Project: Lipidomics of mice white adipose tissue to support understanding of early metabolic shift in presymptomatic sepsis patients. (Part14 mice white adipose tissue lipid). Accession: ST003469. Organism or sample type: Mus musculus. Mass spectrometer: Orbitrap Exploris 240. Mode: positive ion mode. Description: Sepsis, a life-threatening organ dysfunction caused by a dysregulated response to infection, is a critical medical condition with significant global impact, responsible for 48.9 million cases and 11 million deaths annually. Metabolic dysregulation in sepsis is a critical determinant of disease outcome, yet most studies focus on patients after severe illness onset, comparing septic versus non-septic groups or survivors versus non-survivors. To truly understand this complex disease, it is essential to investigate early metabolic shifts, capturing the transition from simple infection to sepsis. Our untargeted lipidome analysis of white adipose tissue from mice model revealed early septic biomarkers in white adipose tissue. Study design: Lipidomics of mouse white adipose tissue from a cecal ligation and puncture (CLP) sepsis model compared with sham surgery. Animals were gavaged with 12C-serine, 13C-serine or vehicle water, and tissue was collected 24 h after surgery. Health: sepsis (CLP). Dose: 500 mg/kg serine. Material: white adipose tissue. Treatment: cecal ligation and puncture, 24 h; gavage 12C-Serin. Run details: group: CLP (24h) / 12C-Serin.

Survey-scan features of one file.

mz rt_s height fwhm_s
804.284 629 1.0e6 9
744.260 629 9.2e5 13
222.113 629 3.3e5 56
803.160 629 3.3e5 5
892.215 629 3.2e5 7
890.282 630 1.8e6 7
928.250 630 9.1e5 12
848.235 630 5.4e5 6
1133.202 630 5.3e5 7
801.162 630 3.4e5 5
876.267 630 3.3e6 10
857.147 630 2.3e6 8
840.172 630 1.1e6 8
760.237 630 9.0e5 15
839.173 632 1.0e6 8
745.261 632 7.5e5 9
954.281 632 5.9e5 9
526.432 632 4.0e5 5
855.149 632 3.0e6 8
1025.300 632 1.9e6 12
1160.231 632 1.4e6 9
304.300 632 5.2e5 3
432.280 632 4.3e5 5
203.086 633 2.2e6 11
719.579 633 6.0e5 3
1098.360 633 5.7e5 13
999.153 633 4.0e6 11
860.236 633 1.2e6 8
225.043 633 9.3e5 10
445.120 633 7.4e5 13
1024.215 633 6.1e5 13
1000.178 634 3.5e6 10
998.181 634 2.7e6 12
1000.074 634 7.9e5 5
746.626 634 6.9e5 7
341.018 634 6.6e5 10
249.568 634 6.1e5 12
771.563 634 5.2e5 11
372.102 634 4.4e5 12
760.462 634 4.1e5 6
1014.304 635 1.1e6 8
1061.347 635 7.5e5 8
249.818 635 4.9e5 5
344.976 635 4.8e5 6
1019.218 635 3.9e6 11
299.062 635 3.0e6 10
355.070 635 3.0e6 11
1032.316 635 1.5e6 10
250.076 635 7.5e5 10
768.509 635 7.4e5 8
791.538 635 7.1e5 11
1025.217 635 6.1e5 7
227.451 635 5.7e5 11
752.564 635 4.5e5 10
1000.151 636 4.0e6 10
359.029 636 3.2e6 10
963.251 636 2.6e6 8
268.978 636 2.2e6 10
285.010 636 1.6e6 10
745.622 636 1.2e6 14
508.582 636 9.5e5 6
684.556 636 9.1e5 10
249.576 636 9.0e5 11
249.826 636 8.4e5 10
415.037 636 8.4e5 8
1002.175 636 8.4e5 9
983.265 636 8.3e5 8
281.051 636 7.1e5 10
1051.298 636 5.9e5 9
266.999 636 5.5e5 9
1049.300 636 5.0e5 10
227.022 636 4.6e5 12
999.180 637 3.8e6 10
764.574 637 3.8e6 10
1000.463 637 1.3e6 10
429.089 637 1.1e6 9
706.495 637 1.1e6 10
1015.304 637 1.0e6 8
702.214 637 8.3e5 61
746.559 637 6.9e5 10
1023.216 637 1.8e6 10
1012.305 637 1.1e6 10
308.026 637 8.6e5 9
668.619 637 7.8e5 5
250.325 637 5.6e5 11
1039.316 638 2.0e6 12
1013.305 638 1.6e6 9
718.575 638 9.0e5 11
1275.929 638 9.0e5 5
250.068 638 5.6e5 6
1046.332 638 5.5e5 5
574.492 638 3.3e5 3
1031.318 639 3.9e6 11
765.578 639 2.4e6 8
750.559 639 2.4e6 8
1398.991 639 2.0e6 7
1060.348 639 1.7e6 10
1342.929 639 8.7e5 5
694.495 639 8.2e5 7
1024.305 639 7.1e5 12
1099.359 639 6.1e5 7
851.252 639 4.7e5 65
790.536 639 1.0e6 13
707.497 639 7.8e5 8
685.435 640 3.2e6 9
760.237 640 4.7e5 3
670.242 640 3.3e5 7
701.410 641 2.3e6 9
748.585 642 6.2e5 11
684.203 642 2.8e5 9
610.625 643 4.5e5 14
794.570 644 7.8e5 12
379.014 645 3.0e5 3
282.905 645 2.9e5 20
1013.264 647 9.7e5 8
1012.262 647 8.9e5 9
537.535 647 6.1e5 11
1040.307 648 5.9e5 10
674.536 648 2.8e5 11
540.535 650 3.3e5 10
629.454 656 1.1e6 14
776.235 656 5.3e5 22
650.571 656 5.0e5 8
1040.325 657 5.1e5 6
1231.995 657 4.4e5 10
1039.316 657 3.3e5 14
648.555 658 1.6e6 11
1229.987 658 9.9e5 9
863.253 658 7.7e5 8
862.252 658 7.1e5 12
769.456 658 6.7e5 12
592.501 658 3.8e5 8
703.214 658 4.9e5 63
1160.232 658 3.7e5 13
831.427 658 3.6e5 4
258.097 658 3.4e5 17
335.258 658 2.9e5 9
613.481 659 2.6e6 12
642.505 659 1.4e6 11
910.218 659 7.3e5 9
554.176 659 4.1e5 85
350.254 659 2.8e5 13
824.616 660 3.5e5 10
913.215 660 3.2e5 7
372.102 660 3.2e5 69
686.493 660 2.9e5 3
1104.173 660 7.8e5 12
665.581 660 6.8e5 12
707.482 660 5.5e5 10
640.526 660 5.0e5 8
817.193 660 4.7e5 10
662.598 660 4.4e5 7
1260.015 660 3.8e5 9
236.167 660 3.3e5 12
242.120 660 3.1e5 9
371.240 660 3.0e5 14
202.078 661 3.8e6 11
720.590 661 2.8e6 12
701.466 661 1.7e6 11
203.086 661 8.2e5 10
1106.170 661 7.9e5 11
1230.989 661 7.7e5 10
1361.061 661 6.4e5 6
573.488 661 4.0e5 11
716.433 661 3.7e5 14
615.486 661 3.4e5 12
660.556 662 2.4e6 8
678.549 662 1.1e6 10
591.498 662 8.3e5 9
911.219 662 6.1e5 10
912.216 662 5.7e5 11
837.620 662 5.0e5 5
852.250 662 4.3e5 59
778.231 662 3.9e5 58
659.477 662 4.7e5 10
1108.169 662 3.4e5 10
677.556 662 2.8e5 11
775.602 663 1.1e6 11
263.237 663 3.5e5 8
746.560 664 2.9e6 9
1259.013 664 1.2e6 11
766.536 664 8.6e5 11
1488.104 664 4.3e5 7
704.212 664 4.0e5 62
596.526 664 3.9e5 21
706.578 664 3.7e5 12
730.484 664 3.1e5 11
1102.265 664 1.7e6 23
1105.173 664 8.3e5 9
1049.203 664 7.5e5 28
649.560 664 6.0e5 11
675.567 664 5.4e5 12
836.616 664 4.9e5 10
1161.233 664 4.8e5 13
679.596 664 2.9e5 12
820.279 664 2.8e5 7
774.601 665 2.2e6 12
1107.169 665 4.2e5 12
683.502 665 3.4e5 12
794.608 665 3.0e5 9
